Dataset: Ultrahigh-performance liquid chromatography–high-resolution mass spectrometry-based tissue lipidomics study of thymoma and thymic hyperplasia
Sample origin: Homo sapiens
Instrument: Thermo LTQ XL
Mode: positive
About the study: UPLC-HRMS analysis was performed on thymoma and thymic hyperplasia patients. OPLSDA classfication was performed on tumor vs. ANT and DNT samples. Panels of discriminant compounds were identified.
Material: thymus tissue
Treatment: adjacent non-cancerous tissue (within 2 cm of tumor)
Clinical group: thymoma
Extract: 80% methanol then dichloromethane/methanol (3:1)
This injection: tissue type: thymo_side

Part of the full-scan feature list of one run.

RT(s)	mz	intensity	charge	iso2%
844	798.598	9.5e3	1	-
844	823.683	7.5e3	-	-
844	796.665	5.5e3	-	-
844	794.650	5.3e3	1	-
845	123.055	3.7e4	-	-
845	730.572	1.3e4	1	-
845	105.422	8.5e3	-	-
845	934.805	6.6e3	-	-
847	752.637	8.5e3	1	-
847	724.606	6.9e3	-	-
848	826.665	2.2e4	1	-
848	834.679	1.5e4	1	-
848	825.617	6.9e3	-	-
848	828.689	6.8e3	-	-
848	991.796	6.0e3	-	-
849	623.644	4.1e4	1	-
849	708.510	3.8e4	-	-
849	800.652	2.0e4	1	-
849	760.583	1.1e4	1	-
849	824.613	6.9e3	-	-
849	832.662	6.1e3	-	-
850	974.799	5.7e4	1	-
850	1108.769	2.7e4	1	24
850	920.752	2.6e4	1	-
850	822.679	1.7e4	-	-
850	692.616	1.6e4	1	-
850	516.424	1.6e4	-	-
850	860.694	1.5e4	1	-
850	954.772	1.5e4	-	-
850	962.762	1.3e4	1	-
850	782.650	1.2e4	1	-
850	806.649	1.0e4	1	-
850	1125.794	8.2e3	1	-
850	740.639	7.6e3	1	-
850	808.665	6.2e3	-	-
850	175.163	5.3e3	-	-
851	848.695	4.6e4	1	-
851	844.700	2.7e4	1	16
851	876.726	1.6e4	-	-
851	820.662	1.6e4	1	-
851	988.778	1.2e4	1	-
851	936.747	5.9e3	1	-
852	664.586	2.1e4	1	-
852	782.684	1.1e4	1	-
852	780.633	9.8e3	-	-
852	990.794	8.3e3	-	-
852	572.487	8.3e3	-	-
853	716.638	2.0e4	1	-
853	640.575	7.7e3	-	-
853	712.607	5.0e3	-	-
854	852.682	4.2e4	1	16
854	766.655	3.6e4	1	-
854	951.631	6.1e3	1	-
854	813.454	5.9e3	3	-
854	1018.627	5.1e3	-	-
855	813.550	1.2e4	3	-
856	835.663	6.0e4	1	13
856	825.659	2.2e4	2	-
856	814.760	2.2e4	1	-
856	688.606	1.3e4	1	-
856	813.427	9.0e3	2	-
856	203.549	8.8e3	-	-
856	813.401	8.8e3	2	-
856	813.480	8.3e3	3	-
856	814.842	7.7e3	-	-
856	814.782	7.5e3	-	-
856	813.349	7.5e3	2	-
856	813.981	6.1e3	1	-
856	813.300	5.9e3	-	-
856	814.555	5.8e3	3	-
856	814.825	5.4e3	-	-
856	815.918	5.2e3	-	-
856	814.524	5.2e3	3	-
857	203.424	1.8e4	2	-
857	814.789	1.1e4	1	-
857	1017.622	7.6e3	-	-
857	813.328	6.6e3	2	-
857	813.381	6.3e3	2	-
857	813.435	5.9e3	2	-
857	814.032	5.9e3	2	-
857	814.874	5.4e3	-	-
857	813.239	5.4e3	-	-
857	429.194	5.3e3	-	-
857	815.053	5.1e3	-	-
858	732.589	2.5e4	1	-
858	814.809	1.2e4	-	-
858	203.674	8.5e3	-	-
858	851.636	8.3e3	-	-
858	813.371	7.3e3	2	-
858	827.164	6.3e3	-	-
858	813.410	5.9e3	2	-
858	812.690	5.9e3	2	-
858	813.953	5.8e3	-	-
858	488.393	5.4e3	-	-
858	813.353	5.2e3	-	-
858	813.224	5.0e3	-	-
859	813.604	2.3e4	-	-
859	813.314	5.8e3	-	-
860	892.675	1.9e4	1	-
860	813.768	1.7e4	-	-
860	787.574	1.0e4	-	-
860	200.132	6.0e3	-	-
861	787.625	3.4e4	-	-
861	787.719	2.7e4	1	-
861	787.615	2.3e4	-	-
861	196.852	1.6e4	-	-
861	812.656	1.4e4	-	-
861	846.678	1.3e4	1	-
861	813.575	1.3e4	1	-
861	198.734	1.0e4	-	-
861	794.926	6.8e3	-	-
861	787.434	5.7e3	2	-
862	594.580	5.8e4	1	-
862	196.920	1.4e4	-	-
862	812.651	1.3e4	2	-
862	639.637	1.2e4	1	-
862	197.170	6.5e3	-	-
862	809.649	3.9e4	1	-
862	842.659	3.3e4	1	-
862	647.456	1.7e4	1	-
862	919.739	1.5e4	-	-
862	799.646	1.3e4	2	-
862	788.596	8.8e3	-	-
863	857.628	4.2e4	1	14
863	946.716	4.1e4	1	15
863	632.632	2.7e4	1	-
863	874.709	2.2e4	1	-
863	866.659	1.4e4	1	-
863	196.854	1.3e4	-	-
863	925.617	6.0e3	-	-
863	1004.772	5.0e3	-	-
864	787.699	6.2e4	1	15
864	691.669	4.1e4	1	-
864	787.590	1.0e4	-	-
864	273.493	8.7e3	-	-
864	628.600	8.6e3	1	-
864	223.148	6.7e3	-	-
864	991.607	5.7e3	-	-
865	944.752	3.1e4	1	-
865	196.853	1.3e4	-	-
865	602.583	9.1e3	1	-
865	960.746	7.6e3	-	-
866	868.675	1.3e4	1	-
866	628.549	7.9e3	-	-
866	755.657	7.0e3	-	-
866	826.677	6.3e3	-	-
866	429.186	5.4e3	-	-
867	240.268	2.3e4	-	-
867	862.710	2.2e4	1	-
867	834.678	1.7e4	-	-
867	808.663	1.2e4	-	-
867	726.622	7.3e3	-	-
867	724.620	7.2e3	-	-
868	609.627	3.7e4	1	-
868	901.729	2.1e4	-	-
868	771.636	1.7e4	1	-
868	544.455	1.4e4	1	-
868	521.538	1.3e4	1	-
868	964.814	7.7e3	-	-
868	198.732	7.6e3	-	-
868	187.126	5.8e3	-	-
869	870.714	1.5e4	1	-
869	266.284	8.3e3	-	-
869	868.721	8.1e3	-	-
869	961.749	5.4e3	-	-
870	752.639	6.1e4	1	14
870	622.611	3.1e4	1	-
870	888.725	1.5e4	1	-
870	860.693	1.2e4	1	-
870	494.564	6.5e3	-	-
870	791.654	5.6e3	-	-
870	934.764	5.3e3	-	-
870	943.740	5.2e3	-	-
870	843.684	5.1e3	-	-
871	900.726	3.3e4	-	-
871	698.253	2.7e4	1	33
871	530.527	2.0e4	1	-
871	635.642	1.5e4	1	-
871	791.560	9.0e3	-	-
871	523.599	7.0e3	-	-
871	892.720	5.4e3	-	-
871	1006.786	5.3e3	-	-
871	632.607	5.1e3	-	-
872	996.781	9.3e3	-	-
872	850.628	7.6e3	-	-
872	936.782	7.5e3	-	-
872	103.197	7.3e3	-	-
872	840.723	6.6e3	-	-
872	654.564	5.9e3	-	-
873	778.654	6.6e4	1	-
873	800.614	3.4e4	1	-
873	1016.844	3.1e4	1	28
873	918.736	2.6e4	-	-
873	988.813	2.3e4	-	-
873	680.580	2.1e4	1	25
873	970.767	2.0e4	-	-
873	962.797	1.3e4	-	-
873	106.311	1.3e4	-	-
873	855.735	1.0e4	1	-
873	902.698	7.6e3	1	-
873	940.777	6.7e3	1	-
873	894.692	5.0e3	-	-
874	708.611	2.9e4	1	-
874	898.768	2.7e4	1	15
874	777.778	1.8e4	1	-
874	896.753	1.3e4	1	-
874	884.730	1.1e4	-	-
874	106.088	1.1e4	-	-
874	1014.827	8.7e3	1	-
874	966.793	8.4e3	-	-
874	933.712	6.6e3	-	-
874	869.724	5.4e3	-	-
875	972.783	5.1e4	1	-
875	824.614	2.6e4	1	-
875	734.627	1.6e4	1	-
875	986.797	6.4e3	1	-
875	1122.783	5.2e3	1	-
876	102.756	1.8e4	-	-
876	998.798	1.6e4	-	-
876	971.770	1.2e4	-	-
876	706.595	1.1e4	1	-
876	105.870	5.9e3	-	-
877	768.670	4.9e4	1	9
877	832.699	3.5e4	-	-
877	740.638	2.4e4	1	-
877	989.816	1.5e4	-	-
877	882.736	1.1e4	-	-
877	895.739	7.5e3	-	-
877	803.795	5.8e3	1	-
877	997.786	5.8e3	-	-
878	660.638	1.9e4	1	-
878	804.669	1.8e4	1	-
878	572.486	1.0e4	-	-
878	826.630	8.2e3	1	-
878	942.736	7.0e3	-	-
878	592.600	5.8e3	-	-
878	794.651	5.6e3	-	-
878	794.924	5.2e3	-	-
879	522.595	1.8e4	-	-
879	196.853	1.1e4	-	-
879	771.608	9.9e3	1	-
879	1044.765	6.6e3	-	-
879	658.622	5.0e3	-	-
880	709.513	2.2e4	-	-
880	221.060	1.2e4	-	-
880	826.710	1.1e4	-	-
880	883.740	6.7e3	-	-
880	820.673	5.9e3	-	-
880	909.754	5.4e3	-	-
881	854.742	2.6e4	1	17
881	894.736	1.3e4	-	-
881	952.756	9.2e3	-	-
881	872.633	8.9e3	1	-
881	967.796	6.7e3	-	-
881	993.814	5.5e3	1	-
881	736.540	4.9e3	-	-
882	860.269	4.7e4	1	54
882	532.543	1.3e4	1	-
882	823.720	5.9e3	-	-
883	105.646	1.3e4	-	-
883	102.128	5.4e3	-	-
884	238.094	1.0e4	-	-
884	1016.809	6.6e3	1	-
884	801.604	5.1e3	-	-
885	846.620	6.8e4	1	13
885	922.769	6.4e4	1	-
885	938.778	2.3e4	1	27
885	990.793	1.1e4	1	-
885	960.729	9.1e3	1	-
885	992.809	8.2e3	-	-
885	1072.798	5.3e3	-	-
886	871.645	2.3e4	1	-
886	833.704	1.9e4	-	-
886	608.595	1.8e4	1	-
886	836.694	1.5e4	1	-
886	916.757	1.3e4	1	-
886	852.726	1.2e4	-	-
886	980.788	1.2e4	-	-
886	802.713	9.3e3	-	-
886	1004.846	6.5e3	1	-
886	551.630	6.2e3	-	-
886	1025.819	5.6e3	1	-
886	900.762	5.0e3	-	-
887	847.719	2.1e4	1	-
887	904.713	1.5e4	1	31
887	964.777	1.3e4	1	-
887	1002.828	9.8e3	1	-
887	568.564	8.5e3	-	-
887	137.045	7.3e3	-	-
888	910.747	2.3e4	1	-
888	818.684	2.2e4	-	-
888	679.669	1.8e4	1	-
888	823.663	1.4e4	1	-
888	105.422	1.1e4	-	-
888	808.663	1.0e4	1	-
888	925.704	5.3e3	-	-
889	828.683	5.5e4	1	17
889	776.651	3.7e4	1	-
889	620.632	2.1e4	1	-
889	908.731	1.9e4	1	-
889	738.622	1.1e4	1	-
889	999.801	1.1e4	-	-
889	198.733	8.3e3	-	-
889	942.769	7.1e3	-	-
889	874.748	6.5e3	1	-
889	643.632	5.0e3	-	-
890	852.682	5.0e4	1	6
890	936.763	2.9e4	1	-
890	642.601	2.2e4	1	-
890	802.664	1.8e4	-	-
890	598.575	1.4e4	-	-
890	831.692	1.1e4	-	-
890	981.791	8.5e3	-	-
890	640.621	5.5e3	-	-
890	835.680	5.2e3	-	-
891	250.956	3.9e4	-	-
891	850.711	3.1e4	1	-
891	656.580	1.4e4	-	-
891	666.601	1.3e4	1	-
891	967.833	1.0e4	1	-
891	853.730	7.3e3	-	-
891	848.718	5.7e3	-	-
891	826.631	5.3e3	-	-
891	667.507	5.2e3	-	-
892	846.716	4.1e4	-	-
892	668.617	1.5e4	1	-
892	684.611	1.2e4	1	-
892	550.626	1.2e4	-	-
892	819.687	1.1e4	-	-
892	636.628	9.3e3	1	-
893	680.478	2.6e4	1	-
893	134.986	7.2e3	-	-
893	899.752	6.4e3	-	-
893	892.759	5.3e3	-	-
894	708.510	5.1e4	-	-
894	939.801	7.0e3	-	-
894	788.614	6.1e3	-	-
894	1008.840	5.1e3	-	-
895	632.632	6.5e4	1	-
895	1136.798	3.3e4	1	21
895	872.731	2.3e4	1	12
895	677.690	1.3e4	1	-
895	844.699	1.2e4	-	-
895	1001.817	9.7e3	-	-
895	1153.824	9.6e3	1	-
895	662.642	7.2e3	-	-
895	969.768	6.1e3	-	-
896	930.746	9.3e3	-	-
896	923.672	6.7e3	-	-
897	100.530	3.6e4	-	-
897	798.680	3.2e4	1	-
897	657.584	5.1e3	-	-
898	103.533	5.0e4	3	-
898	651.674	4.9e4	1	-
898	100.307	4.8e4	3	-
898	106.312	4.5e4	-	-
898	907.697	2.9e4	1	-
898	100.418	2.7e4	3	-
898	106.423	2.7e4	-	-
898	103.309	2.1e4	-	-
898	933.713	1.8e4	1	-
898	898.747	8.9e3	-	-
899	103.645	5.2e4	-	-
899	926.742	4.0e4	1	-
899	103.197	3.8e4	-	-
899	844.677	3.4e4	-	-
899	908.785	1.8e4	-	-
899	760.619	7.1e3	-	-
900	106.535	3.8e4	-	-
900	988.813	1.9e4	1	-
900	962.797	1.9e4	1	-
900	106.647	1.8e4	-	-
900	716.637	9.2e3	1	-
900	1000.761	6.3e3	-	-
900	949.686	6.0e3	1	-
901	887.751	4.0e4	-	-
901	774.270	2.7e4	-	-
901	1016.845	2.6e4	1	-
901	870.693	2.0e4	1	-
901	818.660	1.9e4	1	-
901	803.699	1.6e4	1	-
901	935.729	1.3e4	1	-
901	881.716	6.4e3	-	-
902	845.679	2.0e4	1	-
902	894.693	1.6e4	1	-
902	928.733	6.7e3	-	-
902	956.743	6.2e3	-	-
902	776.273	5.2e3	-	-
902	932.747	5.1e3	-	-
903	815.664	4.4e4	1	13
903	916.785	8.1e3	-	-
904	196.854	1.6e4	-	-
904	817.682	1.4e4	-	-
904	859.719	1.2e4	-	-
904	953.647	8.9e3	-	-
904	198.739	8.1e3	-	-
904	1020.764	6.2e3	-	-
904	956.762	5.7e3	-	-
904	896.711	5.0e3	-	-
905	837.679	4.4e4	1	15
